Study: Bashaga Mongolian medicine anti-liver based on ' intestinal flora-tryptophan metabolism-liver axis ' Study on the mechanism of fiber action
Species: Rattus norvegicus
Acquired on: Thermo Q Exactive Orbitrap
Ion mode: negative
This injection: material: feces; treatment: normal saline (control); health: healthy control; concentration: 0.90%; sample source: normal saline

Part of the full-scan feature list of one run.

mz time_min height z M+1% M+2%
255.8220 7.40 2.2e5 - - -
144.9422 7.40 1.2e5 - - -
244.8966 7.40 1.1e5 - - -
493.3171 7.40 7.6e4 - - -
326.8301 7.40 5.5e4 - - -
143.9379 7.40 5.3e4 - - -
635.1896 7.40 4.4e4 - - -
619.3842 7.40 3.6e4 - - -
519.3323 7.40 3.3e4 - - -
296.8513 7.40 3.1e4 - - -
480.3099 7.44 3.7e5 - - -
608.3183 7.44 3.1e5 - - -
530.3019 7.44 2.4e5 - - -
257.8191 7.44 2.1e5 - - -
479.2979 7.44 1.8e5 - - -
420.8412 7.44 4.4e4 - - -
100.9521 7.44 3.2e4 - - -
210.9494 7.44 2.0e4 - - -
580.3279 7.47 2.8e5 - - -
567.2026 7.47 2.6e5 1 28 -
353.8487 7.47 9.6e4 - - -
329.2156 7.47 7.9e4 - - -
482.7891 7.47 5.0e4 - - -
125.8978 7.47 4.8e4 - - -
278.8532 7.47 4.7e4 - - -
282.8411 7.47 3.7e4 - - -
299.9191 7.47 3.0e4 - - -
535.2653 7.51 2.3e5 1 29 -
231.9313 7.51 2.3e5 - - -
291.1967 7.51 1.6e5 - - -
537.2894 7.51 1.0e5 1 36 -
552.2557 7.51 9.7e4 - - -
557.2739 7.51 9.1e4 - - -
315.2542 7.51 5.9e4 - - -
180.8302 7.51 5.9e4 - - -
453.3224 7.51 5.8e4 - - -
539.3014 7.51 5.2e4 - - -
147.9409 7.51 5.2e4 - - -
326.8465 7.51 4.8e4 - - -
470.2976 7.51 4.2e4 - - -
204.8632 7.51 4.0e4 - - -
505.3177 7.51 4.0e4 - - -
171.8652 7.51 3.8e4 - - -
498.7840 7.51 3.6e4 - - -
187.8724 7.51 3.4e4 - - -
203.8554 7.51 3.2e4 - - -
245.0431 7.51 3.0e4 - - -
279.7965 7.51 2.9e4 - - -
223.8391 7.51 2.7e4 - - -
493.3018 7.55 1.5e5 - - -
221.8420 7.55 1.4e5 - - -
473.3279 7.55 1.4e5 1 30 -
425.2310 7.55 1.3e5 - - -
251.8457 7.55 1.2e5 - - -
507.3316 7.55 1.1e5 - - -
524.3155 7.55 1.1e5 - - -
361.2386 7.55 8.9e4 - - -
246.8950 7.55 8.1e4 - - -
463.3793 7.55 7.1e4 - - -
159.8591 7.55 6.6e4 - - -
477.3071 7.55 6.5e4 - - -
327.1998 7.55 6.0e4 - - -
241.7932 7.55 5.5e4 - - -
203.8443 7.55 4.4e4 - - -
158.9775 7.55 4.3e4 - - -
362.7837 7.55 4.1e4 - - -
499.3081 7.55 3.5e4 - - -
340.8548 7.55 3.1e4 - - -
383.9570 7.55 2.6e4 - - -
240.9018 7.58 2.8e5 - - -
481.3537 7.58 2.8e5 1 28 -
247.8922 7.58 2.5e5 - - -
395.1524 7.58 1.8e5 - - -
187.9411 7.58 1.6e5 - - -
420.0929 7.58 1.6e5 - - -
178.8332 7.58 1.5e5 - - -
659.5101 7.58 1.3e5 1 48 -
422.0895 7.58 1.0e5 - - -
507.3097 7.58 1.0e5 - - -
222.9131 7.58 7.3e4 - - -
214.8753 7.58 5.8e4 - - -
190.0138 7.58 5.1e4 - - -
554.7187 7.58 4.5e4 - - -
144.8719 7.58 4.0e4 - - -
122.0235 7.58 3.5e4 - - -
265.8509 7.58 3.3e4 - - -
325.1660 7.58 1.8e4 - - -
429.2970 7.62 3.0e5 1 21 -
313.2383 7.62 1.3e5 - - -
581.3319 7.62 1.3e5 - - -
334.8635 7.62 6.1e4 - - -
247.8987 7.62 5.0e4 - - -
561.3278 7.65 3.4e5 1 33 -
543.3904 7.65 2.6e5 - - -
483.3117 7.65 2.5e5 - - -
601.2469 7.65 2.1e5 - - -
501.3223 7.65 1.9e5 - - -
557.4421 7.65 1.2e5 - - -
578.2187 7.65 1.0e5 - - -
624.3513 7.65 9.6e4 - - -
616.1584 7.65 7.7e4 - - -
322.8509 7.65 4.0e4 - - -
563.2705 7.65 4.0e4 - - -
565.3733 7.65 3.9e4 - - -
253.8427 7.65 3.3e4 - - -
289.7954 7.65 2.8e4 - - -
226.8008 7.65 2.6e4 - - -
197.9016 7.65 2.4e4 - - -
343.8200 7.65 1.3e4 - - -
433.3324 7.69 1.3e5 - - -
343.2489 7.69 8.6e4 - - -
546.2813 7.69 7.6e4 - - -
170.8700 7.69 6.5e4 - - -
493.3535 7.69 5.2e4 - - -
498.2925 7.69 3.7e4 - - -
206.8239 7.69 3.0e4 - - -
267.8480 7.69 2.9e4 - - -
189.8698 7.69 2.6e4 - - -
129.8661 7.69 1.7e4 - - -
521.2942 7.73 6.7e4 - - -
639.3952 7.73 5.5e4 - - -
489.3228 7.73 4.9e4 2 84 -
261.8748 7.73 4.2e4 - - -
443.3166 7.73 3.6e4 - - -
205.9227 7.73 3.5e4 - - -
451.3059 7.73 3.4e4 - - -
224.9207 7.73 3.2e4 - - -
163.0028 7.73 2.9e4 - - -
391.9187 7.73 2.9e4 - - -
523.3123 7.76 3.8e5 - - -
683.3857 7.76 2.1e5 1 36 -
469.2951 7.76 1.4e5 - - -
352.8535 7.76 6.1e4 - - -
525.3210 7.76 6.0e4 - - -
349.8670 7.76 5.9e4 - - -
245.9032 7.76 5.8e4 - - -
447.3479 7.76 5.8e4 - - -
487.3432 7.76 5.5e4 - - -
197.9057 7.76 5.4e4 - - -
119.9064 7.76 4.4e4 - - -
241.9114 7.76 4.2e4 - - -
189.9308 7.76 4.2e4 - - -
198.9036 7.76 3.5e4 - - -
375.2543 7.80 3.3e5 - - -
335.2593 7.80 2.0e5 - - -
568.2186 7.80 1.8e5 - - -
495.3157 7.80 1.1e5 - - -
371.1526 7.80 7.0e4 - - -
511.2681 7.80 6.0e4 - - -
598.3000 7.80 4.4e4 - - -
609.2143 7.80 4.0e4 - - -
347.2260 7.80 3.9e4 - - -
550.3224 7.80 3.0e4 - - -
583.3366 7.84 3.6e5 - - -
455.2419 7.84 3.2e5 1 19 -
271.2280 7.84 2.0e5 - - -
634.3334 7.84 1.6e5 - - -
506.3251 7.84 1.5e5 - - -
503.3382 7.84 1.5e5 - - -
623.4526 7.84 1.4e5 1 52 -
595.2892 7.84 1.3e5 - - -
243.1963 7.84 1.3e5 - - -
489.3585 7.84 1.1e5 - - -
445.3325 7.84 9.5e4 - - -
116.9300 7.84 6.2e4 - - -
328.0522 7.84 6.1e4 - - -
618.2370 7.84 4.1e4 - - -
132.8667 7.87 4.4e5 - - -
460.0821 7.87 3.6e5 1 19 37
458.0853 7.87 3.5e5 - - -
449.1273 7.87 3.1e5 1 27 35
602.1791 7.87 3.0e5 - - -
604.1747 7.87 3.0e5 - - -
432.1372 7.87 2.9e5 1 27 28
380.1661 7.87 2.4e5 - - -
440.1505 7.87 2.0e5 - - -
543.0988 7.87 1.9e5 1 31 42
465.1559 7.87 1.8e5 - - -
442.1658 7.87 1.7e5 - - -
497.0936 7.87 1.6e5 - - -
416.1429 7.87 1.6e5 - - -
437.3118 7.87 1.5e5 - - -
414.1583 7.87 1.5e5 - - -
560.0883 7.87 1.3e5 - - -
577.0786 7.87 1.3e5 - - -
482.1458 7.87 1.2e5 1 20 -
426.1020 7.87 1.1e5 - - -
438.1714 7.87 1.1e5 - - -
459.1563 7.87 1.1e5 1 36 -
395.1731 7.87 9.7e4 - - -
433.2183 7.87 9.6e4 - - -
431.3163 7.87 9.4e4 - - -
445.1744 7.87 8.8e4 - - -
179.8410 7.87 8.8e4 - - -
387.1395 7.87 8.3e4 - - -
243.8943 7.87 7.5e4 - - -
419.2805 7.87 7.4e4 - - -
293.2488 7.87 6.4e4 - - -
551.3950 7.87 6.1e4 - - -
533.0697 7.87 5.3e4 - - -
